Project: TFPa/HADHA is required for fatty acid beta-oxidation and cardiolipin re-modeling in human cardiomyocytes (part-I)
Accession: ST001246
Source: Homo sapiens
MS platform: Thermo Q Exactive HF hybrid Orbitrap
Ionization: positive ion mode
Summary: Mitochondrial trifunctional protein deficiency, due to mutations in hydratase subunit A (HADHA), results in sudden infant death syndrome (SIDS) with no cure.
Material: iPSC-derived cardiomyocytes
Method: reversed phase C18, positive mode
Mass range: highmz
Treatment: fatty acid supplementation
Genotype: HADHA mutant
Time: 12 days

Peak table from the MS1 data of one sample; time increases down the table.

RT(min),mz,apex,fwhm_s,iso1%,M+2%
5.80,1575.1969,6.0e5,4,52,-
5.83,1551.1954,5.6e5,3,42,-
5.84,1214.9806,1.1e6,4,84,36
5.84,1236.9627,5.0e5,3,84,37
5.85,1342.9265,1.1e6,4,93,47
5.85,1572.1331,9.9e5,6,91,66
5.86,1588.1330,1.1e6,4,90,-
5.86,1518.0847,7.7e5,3,98,-
5.87,1426.0596,5.8e5,3,98,70
5.88,1404.0782,6.1e6,3,84,40
5.88,1496.1039,4.5e6,3,99,51
5.88,1632.1930,2.5e6,3,99,62
5.89,1676.2549,4.8e6,3,105,57
5.89,1472.1039,3.3e6,4,94,45
5.89,1608.1921,2.0e6,3,95,50
5.89,1612.1570,8.7e5,4,104,66
5.89,1544.1067,8.1e5,5,117,-
5.90,1454.0939,1.9e7,3,93,48
5.90,1590.1825,1.6e7,4,102,56
5.90,1522.1196,6.5e6,4,96,50
5.90,1546.1191,5.8e6,3,91,57
5.90,1650.2389,1.9e6,3,102,63
5.90,1597.2591,1.1e6,3,99,-
5.90,1476.0724,1.0e6,4,88,57
5.90,1461.1732,1.0e6,3,75,35
5.90,1550.1435,8.0e5,4,42,-
5.90,1594.1417,6.1e5,4,-,-
5.90,1504.1097,2.6e7,4,95,50
5.90,1564.1619,3.6e6,4,97,75
5.90,1511.1896,2.5e6,4,90,45
5.90,1617.2018,2.1e6,4,69,37
5.90,1526.0902,1.2e6,4,93,56
5.90,1537.2131,9.1e5,3,83,45
5.91,1430.0930,8.7e5,4,94,42
5.92,1530.1228,5.7e6,4,97,63
5.93,1600.2230,7.0e6,4,100,52
5.93,1480.1092,6.1e6,4,93,50
5.93,1464.1350,2.8e6,3,88,54
5.93,1574.2123,2.1e6,2,96,-
5.94,1514.1512,2.2e7,3,93,51
5.94,1521.2303,1.5e6,3,93,40
5.94,1547.2447,6.1e5,3,84,-
5.95,1540.1658,9.2e6,4,100,53
5.95,1490.1517,5.6e6,4,95,49
5.95,1536.1313,3.1e6,3,93,54
5.95,1626.2394,2.0e6,7,104,57
5.95,1549.1362,1.8e6,8,-,-
5.95,1556.1436,9.0e5,5,85,-
5.96,1524.1947,2.7e7,4,92,47
5.96,1567.1855,1.7e6,9,-,-
5.96,1562.1416,1.3e6,6,102,-
5.96,1513.1308,8.5e5,4,-,-
5.97,1546.1793,1.3e6,3,75,-
5.97,1580.1450,7.1e5,3,114,-
5.98,1550.2102,2.7e7,4,98,50
5.98,1558.1811,2.4e6,4,96,51
5.98,1573.2655,1.5e6,5,126,57
5.98,1568.1938,9.6e5,9,-,-
5.98,1512.1285,9.6e5,4,-,-
5.98,1589.1595,5.6e5,3,-,-
5.99,1572.1931,2.6e6,4,-,-
5.99,1573.1747,1.7e6,3,56,28
5.99,1539.1413,8.9e5,7,-,-
6.01,1599.2793,3.5e6,4,148,75
6.01,1518.1744,1.7e6,9,45,15
6.01,1593.1993,1.2e6,3,63,-
6.01,1621.2620,7.1e5,3,101,51
6.01,1585.6972,5.3e5,3,81,-
6.02,1576.2261,7.6e7,5,97,50
6.02,1598.2063,7.1e6,3,73,23
6.02,1204.4022,1.2e6,3,147,-
6.02,1598.7112,1.2e6,3,77,19
6.02,1587.7131,9.1e5,3,59,-
6.02,1544.1864,5.8e5,10,40,-
6.02,1610.2338,9.9e5,2,-,-
6.03,1602.6938,5.6e5,5,115,61
6.04,1581.2436,9.0e5,4,-,-
6.04,1577.4137,8.9e5,3,-,-
6.04,1576.4644,6.3e5,4,96,-
6.04,1624.2248,5.5e5,4,-,-
6.04,1628.1553,5.2e5,5,96,-
6.05,1602.2394,1.5e7,3,96,51
6.05,1606.1699,4.8e6,4,99,53
6.05,1554.1873,7.2e5,3,93,73
6.06,1584.1940,3.3e7,3,99,51
6.06,1524.1330,1.8e6,3,89,51
6.06,1640.1804,1.5e6,4,110,58
6.06,1628.2546,1.4e6,3,99,45
6.06,1632.1991,1.1e6,6,117,78
6.06,1548.1280,8.3e5,3,108,-
6.07,1592.1622,2.9e7,3,103,54
6.07,1610.2094,7.2e6,3,103,53
6.07,1558.1786,4.5e6,3,96,47
6.07,1614.1426,4.1e6,4,108,60
6.07,1652.2570,1.3e6,3,95,54
6.07,1610.6599,5.7e5,3,62,41
6.08,1566.1475,7.0e6,3,94,48
6.08,1660.2290,6.6e5,4,106,51
6.10,1588.1236,1.1e6,3,111,62
6.10,1550.1432,9.0e5,3,90,47
6.10,1636.1211,6.0e5,5,97,-
6.11,1516.1319,2.0e6,2,89,47
6.12,1538.1148,9.3e5,3,102,72
6.15,1440.1011,5.3e5,3,89,40
6.16,1498.1209,5.9e5,3,86,-
6.17,1359.8487,6.7e6,4,78,34
6.17,1231.0549,8.4e5,3,89,36
6.19,1466.1159,9.2e5,3,94,39
6.19,1546.1127,5.3e5,4,72,-
6.20,1333.8326,3.1e6,4,75,34
6.20,1337.8662,2.4e6,4,77,34
6.20,1524.1286,2.2e6,3,73,-
6.20,1543.1543,9.4e5,3,36,-
6.20,1560.1900,8.2e5,3,102,47
6.20,1532.1380,7.4e5,3,82,-
6.20,1568.1982,7.4e5,3,100,60
6.20,1536.0925,5.5e5,5,-,-
6.21,1311.8506,1.3e6,3,76,-
6.22,1492.1321,1.8e7,3,93,44
6.22,1500.1360,1.5e7,3,94,46
6.22,1514.1120,4.7e6,4,98,49
6.22,1508.1406,3.4e6,3,95,48
6.22,1522.1164,2.7e6,4,97,-
6.22,1518.1442,2.7e6,3,91,47
6.22,1542.1454,1.1e6,5,-,-
6.22,1586.2100,1.0e6,3,99,52
6.22,1594.2150,7.7e5,4,86,52
6.22,1530.1212,6.7e5,4,86,-
6.22,1537.0923,6.3e5,5,-,-
6.22,1550.1459,5.1e5,6,78,-
6.23,1526.1500,2.3e6,5,89,47
6.23,1534.1687,9.1e5,5,89,-
6.23,1540.1267,7.8e5,4,85,-
6.25,1548.1333,8.5e5,4,93,-
6.25,1568.1668,6.2e5,3,-,-
6.28,1313.8438,5.4e5,4,72,30
6.29,1291.8612,5.5e5,4,77,35
6.31,1309.8099,1.0e6,3,78,34
6.33,1265.8469,5.7e6,4,74,31
6.33,1287.8281,4.7e6,4,75,31
6.33,1247.8358,5.5e5,4,69,30
6.36,1528.2064,1.0e6,3,103,51
6.36,1576.1633,5.3e5,3,83,-
6.37,1552.1716,1.0e6,3,-,-
6.37,1564.1862,6.4e5,3,-,-
6.38,1620.2305,3.4e6,3,107,57
6.38,1560.1734,9.5e6,3,98,55
6.38,1582.1537,2.7e6,4,112,57
6.38,1642.2127,1.2e6,4,102,53
6.38,1534.1572,1.0e6,4,93,56
6.38,1553.1734,1.0e6,3,47,-
6.38,1605.1384,9.4e5,5,52,-
6.38,1646.2477,5.5e5,3,99,49
6.39,1604.1344,8.3e5,5,-,-
6.53,1565.2334,1.5e6,4,100,57
6.54,1626.3616,2.9e7,3,104,56
6.54,1611.2776,5.9e6,3,104,56
6.54,1648.3421,5.3e6,4,114,58
6.54,1543.2505,3.9e6,3,94,51
6.54,1633.2559,2.5e6,4,105,50
6.54,1242.0039,1.4e6,5,163,-
6.54,1648.8482,1.1e6,4,70,-
6.54,1528.1671,1.1e6,3,94,46
6.54,1596.1937,8.2e5,3,106,58
6.54,1640.7998,6.4e5,4,170,-
6.54,1593.2691,6.3e5,5,122,97
6.54,1652.7979,6.0e5,5,67,29
6.54,1653.3039,5.4e5,5,68,-
6.54,1231.5163,5.0e5,4,81,-
6.55,1620.2881,8.3e5,4,61,-
6.55,1637.3337,6.0e5,4,129,-
6.57,1600.3468,7.8e6,3,101,51
6.57,1585.2625,8.4e5,4,93,60
6.57,1635.8439,5.8e5,4,70,-
6.57,1622.3311,1.5e6,4,101,65
6.57,1631.3261,8.6e5,3,38,-
6.57,1574.3372,6.9e5,3,103,50
6.57,1652.2933,5.8e5,6,-,-
6.58,1604.3154,8.8e5,3,58,20
6.58,1228.9967,6.5e5,4,144,-
6.78,1213.0400,1.2e6,4,-,-
6.79,1212.0373,1.5e6,4,-,-
6.79,1262.0520,1.2e6,4,84,-
6.79,1214.0428,5.5e5,4,30,7
6.82,1238.0482,7.3e5,3,86,39
6.84,1642.3414,7.1e5,3,110,61
6.85,1361.8662,8.6e5,4,77,34
6.86,1264.0636,9.5e5,3,90,41
6.86,1237.1031,6.2e5,3,66,25
7.46,1293.1647,6.8e5,2,91,46
7.48,1318.2362,3.7e6,4,-,-
7.49,1319.2387,3.4e6,4,-,-
7.50,1320.2423,1.6e6,4,32,8
7.50,1292.2203,1.2e6,3,-,-
7.51,1293.2273,1.0e6,3,47,-
8.86,1423.9642,1.5e6,5,88,39
8.86,1440.9918,1.5e6,5,89,38
8.86,1445.9468,1.1e6,7,85,47
8.88,1496.9557,6.0e5,7,-,-
8.90,1506.4383,6.0e5,6,-,-
8.90,1453.9922,5.4e5,4,-,-
8.91,1467.0062,1.3e7,4,89,44
8.91,1449.9802,1.3e7,4,90,44
8.91,1471.9598,9.5e6,5,89,46
8.91,1493.9414,3.5e6,6,97,49
8.91,1515.9243,1.9e6,7,103,50
8.91,1494.4435,1.1e6,4,55,13
8.91,1516.4261,7.8e5,6,255,-
8.91,1573.8834,6.0e5,8,-,-
8.91,1504.9324,5.9e5,6,170,-
9.00,1493.0234,1.1e6,5,79,38
9.00,1475.9950,1.1e6,5,88,-
9.00,1497.9770,1.1e6,5,86,45
9.00,1519.9582,6.5e5,5,87,45
9.16,1469.9412,7.4e5,4,94,-
9.16,1491.9272,5.8e5,6,90,-
9.21,1425.9802,2.1e6,6,92,43
9.21,1443.0074,2.1e6,6,87,42
9.21,1447.9620,1.6e6,7,92,57
9.23,1469.0223,9.4e6,5,86,42
9.23,1451.9957,8.9e6,5,90,42
9.23,1473.9760,6.0e6,5,89,49
9.23,1495.9540,2.2e6,5,96,55
9.23,1517.9407,1.4e6,7,94,49
9.23,1496.4599,5.7e5,5,60,-
9.30,1495.0379,1.8e6,6,72,33
9.30,1478.0093,1.7e6,6,82,42
9.30,1499.9917,1.2e6,8,89,50
9.31,1521.9720,6.5e5,8,81,46
9.48,1471.9557,7.0e5,5,88,-
9.50,1493.9416,5.6e5,5,87,-
9.51,1427.9956,3.3e6,4,86,43
9.51,1445.0226,3.1e6,4,90,43
9.51,1449.9772,2.2e6,5,85,53
9.51,1499.9808,1.0e6,8,-,-
9.51,1479.0052,1.0e6,8,-,-
9.55,1498.9743,1.8e6,8,-,-
9.57,1471.0377,8.4e6,7,87,42
9.57,1454.0110,8.3e6,7,92,43
9.57,1475.9912,5.3e6,7,90,49
9.57,1497.9694,1.8e6,8,-,-
9.58,1519.9558,1.3e6,8,95,54
9.60,1480.0244,2.0e6,6,89,42
9.60,1497.0530,2.0e6,5,73,31
9.60,1502.0064,1.7e6,5,84,46
9.60,1523.9851,7.4e5,6,87,42
9.85,1430.0106,2.1e6,5,85,41
9.85,1447.0379,2.0e6,5,87,41
9.85,1451.9921,1.1e6,6,85,-
9.85,1499.9855,9.7e5,6,83,52
9.85,1754.4461,7.8e5,5,121,-
9.85,1473.0527,4.1e6,5,-,-
9.85,1478.0065,1.9e6,6,90,55
9.85,1475.0607,1.7e6,5,-,-
9.85,1780.4617,8.9e5,4,130,81
9.85,1459.0358,6.0e5,6,-,-
9.85,1521.9710,5.8e5,8,87,-
9.85,1678.4145,5.6e5,4,124,-
9.87,1456.0260,4.3e6,6,87,44
9.87,1474.0575,3.5e6,5,-,-
9.87,1806.4770,6.7e5,5,124,-
9.87,1476.0606,5.2e5,5,-,-
9.91,1499.0679,9.4e5,6,71,33
9.91,1482.0400,9.0e5,7,86,44
9.91,1730.4454,6.6e5,8,-,-
9.91,1704.4303,5.8e5,7,121,-
9.94,1731.4495,7.3e5,7,-,-
9.96,1654.4148,6.6e5,6,119,70
9.96,1756.4614,6.6e5,7,119,-
9.99,1706.4452,9.0e5,5,110,-
9.99,1680.4305,8.7e5,5,115,69
9.99,1783.4809,7.0e5,12,-,-
10.00,1708.4527,6.4e5,5,-,-
10.09,1834.5081,7.5e5,5,124,-
10.10,1808.4931,6.8e5,7,132,-
10.10,1860.5221,5.3e5,7,104,-
10.12,1406.0103,7.3e5,7,82,39
10.14,1732.4618,8.0e5,6,126,-
10.15,1423.0370,6.5e5,7,81,36
10.15,1432.0253,6.5e5,8,89,43
10.17,1449.0524,6.0e5,8,-,-
10.19,1475.0672,9.3e5,7,83,40
10.23,1784.4925,3.7e6,4,125,80
10.23,1810.5078,3.3e6,5,129,85
10.23,1758.4769,2.1e6,4,127,83
10.23,1836.5223,1.8e6,7,-,-
10.23,1458.0404,9.9e5,7,87,-
10.23,1862.5369,7.0e5,9,-,-
10.23,1779.5384,6.0e5,4,124,84
10.25,1806.5565,8.0e5,4,-,-
10.26,1805.5534,6.4e5,4,-,-
10.26,1682.4436,5.6e5,3,112,-
10.26,1807.5594,5.3e5,5,44,-
10.26,1837.5263,2.3e6,7,66,-
10.28,1708.4605,1.3e6,4,117,-
10.28,1863.5415,8.3e5,8,66,-
10.30,1734.4763,1.8e6,4,127,-
10.30,1761.4954,2.1e6,5,-,-
10.31,1632.4296,9.9e5,4,112,63
10.33,1684.4613,5.1e6,4,116,72
10.33,1658.4456,2.9e6,4,116,69
10.33,1787.5104,1.8e6,8,-,-
10.33,1653.4906,9.2e5,3,107,68
10.34,1679.5067,1.5e6,4,120,71
10.35,1710.4768,5.5e6,5,122,72
10.35,1714.4895,5.1e5,5,-,-
10.36,1705.5221,1.8e6,5,119,74
10.37,1713.4860,1.6e6,5,-,-
10.37,1731.5374,1.6e6,4,119,-
10.40,1736.4918,4.7e6,5,120,74
10.40,1762.5070,3.1e6,7,116,69
10.40,1733.5439,1.1e6,4,36,-
10.40,1757.5522,9.5e5,4,107,66
10.40,1813.5269,1.7e6,6,-,-
10.40,1838.5388,1.2e6,6,128,-
10.45,1864.5538,7.2e5,10,123,-
10.46,1788.5221,2.2e6,9,121,75
10.58,1814.5399,2.6e6,9,126,81
10.58,1835.6007,7.2e5,5,124,82
10.58,1840.5550,3.0e6,7,130,84
10.58,1866.5697,2.0e6,9,125,83
10.58,1809.5852,6.2e5,6,133,92
10.64,1892.5846,8.8e5,10,133,88
10.68,1764.5215,1.9e6,3,120,-
10.68,1738.5053,1.1e6,2,119,-
10.69,1790.5366,1.6e6,4,131,-
10.69,1759.5699,5.1e5,4,132,-
10.70,1662.4759,1.5e6,4,114,70
10.70,1817.5566,1.2e6,5,-,-
10.70,1785.5851,6.0e5,4,120,-
10.71,1714.5076,1.0e7,5,117,73
10.71,1688.4918,5.3e6,4,120,73
10.71,1683.5374,4.2e6,3,115,72
10.71,1657.5213,1.2e6,4,117,72
10.71,1812.6033,5.1e5,4,-,-
10.73,1740.5229,1.0e7,5,122,79
10.73,1735.5689,7.6e6,4,118,76
10.73,1709.5534,7.2e6,4,114,71
10.74,1319.2330,7.9e5,4,102,55
10.75,1761.5837,4.3e6,5,123,81
10.76,1766.5380,8.1e6,5,123,78
10.78,1792.5539,4.5e6,5,125,79
10.78,1787.5989,1.9e6,5,119,76
10.80,1813.6147,5.2e5,10,114,75
10.84,1818.5702,1.8e6,7,123,80
10.87,1844.5867,1.7e6,5,129,84
10.92,1870.6026,1.4e6,7,132,88
10.94,1896.6185,1.0e6,6,135,95
11.10,1718.5391,1.4e6,5,119,73
11.10,1713.5843,7.9e5,4,112,72
11.12,1739.6006,2.0e6,4,122,79
11.13,1770.5700,5.8e6,4,126,81
11.13,1796.5851,4.6e6,4,127,82
11.13,1744.5549,3.9e6,4,120,76
11.13,1765.6161,2.8e6,3,119,79
11.13,1791.6308,2.0e6,4,131,80
11.13,1822.6003,2.0e6,5,120,78
11.13,1817.6459,7.9e5,4,127,81
11.16,1848.6163,7.3e5,4,123,83
11.21,1380.2528,5.5e5,4,106,56
11.22,1432.2835,1.0e6,4,106,59
11.22,1427.3289,6.7e5,3,106,63
11.62,1431.3612,1.6e8,5,107,59
11.62,1436.3103,3.2e7,6,114,61
11.62,1414.3333,9.3e6,5,110,57
11.62,1431.1496,8.3e5,5,110,59
11.62,1431.5725,8.0e5,5,127,75
11.93,1492.3797,5.2e5,2,112,66
12.06,1281.0549,1.1e6,2,96,47
12.16,1263.1899,5.7e6,2,100,49
12.22,1331.2515,1.9e7,2,105,55
12.22,1336.1981,1.1e6,2,111,58
12.22,1394.1635,5.1e5,2,105,83
12.27,1399.3144,1.4e7,2,109,60
12.27,1404.2587,8.4e5,2,128,68
12.32,1467.3770,3.0e6,2,116,66
12.35,1535.4389,5.1e5,2,126,75
